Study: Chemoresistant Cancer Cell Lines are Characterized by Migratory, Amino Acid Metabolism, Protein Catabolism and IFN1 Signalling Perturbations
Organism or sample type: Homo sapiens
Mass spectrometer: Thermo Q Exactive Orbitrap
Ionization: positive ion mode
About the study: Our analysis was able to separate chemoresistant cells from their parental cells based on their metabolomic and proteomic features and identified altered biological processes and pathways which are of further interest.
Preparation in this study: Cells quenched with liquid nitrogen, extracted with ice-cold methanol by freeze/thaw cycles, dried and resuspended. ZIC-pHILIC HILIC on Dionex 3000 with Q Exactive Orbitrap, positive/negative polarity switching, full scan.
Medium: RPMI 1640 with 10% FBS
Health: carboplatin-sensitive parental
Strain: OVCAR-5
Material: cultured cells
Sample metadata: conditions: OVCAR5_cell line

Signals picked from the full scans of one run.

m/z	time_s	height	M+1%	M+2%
134.0813	688	7.3e5	-	-
212.1759	688	7.1e5	-	-
383.2174	689	1.0e6	-	-
146.9608	689	8.8e5	-	-
212.0122	689	6.2e5	-	-
144.9596	690	1.4e6	-	-
212.0558	690	7.8e5	-	-
246.0947	690	5.7e5	-	-
145.0056	691	1.7e6	-	-
212.0679	693	9.1e5	-	-
146.9999	693	8.7e5	-	-
247.1290	693	5.9e5	-	-
266.0747	696	1.2e6	-	-
162.1127	697	1.6e6	-	-
331.2541	697	8.4e5	-	-
400.2439	698	9.9e5	-	-
238.9910	698	9.3e5	-	-
195.1223	698	7.8e5	-	-
112.0507	699	2.0e6	-	-
249.0207	699	1.3e6	-	-
146.9601	699	1.0e6	-	-
422.7441	699	7.3e5	-	-
256.1143	699	5.8e5	-	-
127.0503	699	3.3e6	-	-
144.9628	699	2.2e6	-	-
212.1227	699	1.1e6	-	-
244.0655	699	8.6e5	-	-
270.1350	700	2.3e6	-	-
136.0427	700	1.9e6	-	-
145.0472	700	1.9e6	-	-
173.0421	700	8.4e5	-	-
305.2285	700	7.1e5	-	-
217.1177	700	6.1e5	-	-
249.1848	700	5.9e5	-	-
340.2170	700	5.9e5	-	-
275.0906	701	2.0e6	-	-
237.0869	701	7.3e5	-	-
300.2041	701	6.2e5	-	-
274.0944	701	6.0e5	-	-
153.0407	702	6.3e5	-	-
269.1389	702	6.1e5	-	-
146.9646	703	6.2e5	-	-
349.7663	704	8.1e5	-	-
194.1026	704	6.2e5	-	-
359.1845	705	7.5e5	-	-
418.0450	707	6.0e5	-	-
212.1348	708	8.4e5	-	-
170.0801	708	7.5e5	-	-
245.0769	710	1.0e6	-	-
291.0319	710	7.9e5	-	-
337.0871	711	2.1e6	-	-
204.0301	711	1.9e6	-	-
180.0689	711	5.9e5	-	-
101.0598	712	9.9e5	-	-
146.9575	712	5.7e5	-	-
478.1468	714	1.0e6	-	-
164.0919	715	2.3e6	-	-
169.0474	715	2.3e6	-	-
701.4919	715	7.0e5	-	-
217.0684	716	9.6e5	-	-
145.0291	716	8.6e5	-	-
170.1175	716	6.0e5	-	-
810.1307	717	6.8e5	-	-
359.0692	717	6.3e5	-	-
212.1762	717	6.1e5	-	-
203.1393	718	1.5e6	-	-
168.0689	718	6.3e5	-	-
255.1010	718	6.1e5	-	-
131.0898	718	5.9e5	-	-
143.0816	720	1.4e6	-	-
144.9338	720	5.8e5	-	-
156.1021	723	2.0e6	-	-
666.1319	723	5.9e5	-	-
118.0721	724	1.8e6	-	-
1069.7942	724	1.0e6	-	-
118.0950	725	1.8e6	-	-
191.0290	725	1.8e6	-	-
118.1005	725	1.6e6	-	-
145.0018	725	1.6e6	-	-
212.1293	725	1.2e6	-	-
221.0348	725	8.6e5	-	-
175.1192	725	8.2e5	-	-
147.0001	725	7.1e5	-	-
144.9598	726	1.5e6	-	-
123.0968	726	1.2e6	-	-
212.0561	726	1.1e6	-	-
119.0832	726	1.0e6	-	-
340.7387	726	6.0e5	-	-
212.0786	727	1.8e6	-	-
257.0745	727	1.6e6	-	-
159.1130	727	1.3e6	-	-
241.1545	727	1.3e6	-	-
223.0326	727	8.3e5	-	-
155.0428	727	7.4e5	-	-
344.2544	727	7.2e5	-	-
352.1713	727	6.4e5	-	-
472.3767	727	6.0e5	-	-
123.1032	728	5.8e5	-	-
115.0504	728	2.1e6	-	-
144.9366	728	9.6e5	-	-
